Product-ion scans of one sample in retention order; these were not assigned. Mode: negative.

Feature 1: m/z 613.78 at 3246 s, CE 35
220.90 [18]
368.05 [29]
501.89 [64]
517.43 [60]
525.95 [22]
539.76 [37]
549.10 [69]
557.23 [17]
570.08 [39]
576.93 [29]
577.81 [31]
584.94 [26]
588.79 [19]
592.39 [60]
593.04 [21]
596.02 [100]
604.74 [84]
613.83 [52]

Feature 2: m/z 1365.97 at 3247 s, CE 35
769.69 [100]

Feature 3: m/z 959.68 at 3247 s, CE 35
700.13 [37]
766.63 [11]
845.06 [41]
912.96 [17]
927.59 [10]
937.55 [39]
941.68 [100]
944.00 [41]

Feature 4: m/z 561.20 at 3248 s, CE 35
256.18 [21]
326.91 [11]
329.34 [27]
376.98 [12]
408.12 [17]
424.21 [11]
449.34 [15]
461.23 [17]
473.26 [8]
501.28 [11]
515.17 [100]
516.01 [41]
517.98 [44]
525.52 [13]
533.54 [10]
543.14 [59]
551.92 [14]
554.95 [14]

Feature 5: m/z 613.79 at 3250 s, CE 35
271.17 [22]
323.47 [18]
457.20 [46]
523.02 [25]
529.43 [45]
531.77 [30]
542.84 [47]
546.06 [65]
550.97 [45]
560.10 [76]
567.66 [28]
569.22 [20]
577.90 [42]
581.30 [77]
590.84 [54]
596.28 [30]
598.86 [82]
605.62 [100]

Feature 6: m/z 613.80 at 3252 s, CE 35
497.89 [13]
519.16 [17]
526.88 [28]
548.95 [21]
551.02 [12]
552.57 [22]
557.72 [17]
566.88 [73]
567.59 [16]
568.23 [100]
568.97 [18]
570.49 [25]
582.71 [20]
585.67 [13]
586.94 [27]
595.19 [37]
596.11 [35]
599.87 [22]

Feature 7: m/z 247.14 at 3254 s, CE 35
229.15 [100]

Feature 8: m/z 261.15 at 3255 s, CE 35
203.38 [5]
205.06 [5]
214.98 [16]
217.16 [11]
233.32 [7]
243.19 [100]

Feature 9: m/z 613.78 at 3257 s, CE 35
335.48 [33]
390.97 [16]
411.13 [15]
412.25 [13]
453.22 [24]
513.90 [19]
516.97 [10]
525.22 [22]
546.06 [35]
553.97 [23]
567.22 [100]
568.30 [54]
569.75 [24]
578.18 [62]
590.14 [19]
594.69 [54]
595.70 [43]
596.78 [65]

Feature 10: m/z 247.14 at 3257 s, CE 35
229.12 [100]

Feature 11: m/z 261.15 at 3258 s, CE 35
214.94 [10]
217.08 [5]
243.15 [100]

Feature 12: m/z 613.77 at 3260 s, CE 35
494.99 [100]
509.67 [12]
518.46 [20]
549.25 [27]
568.05 [22]
568.75 [10]
570.28 [15]
576.74 [9]
581.12 [23]
589.77 [56]
595.16 [28]
597.23 [29]
604.55 [27]

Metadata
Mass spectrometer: LTQ-FT (Thermo Fisher Scientific)
Sample: blank injection
Data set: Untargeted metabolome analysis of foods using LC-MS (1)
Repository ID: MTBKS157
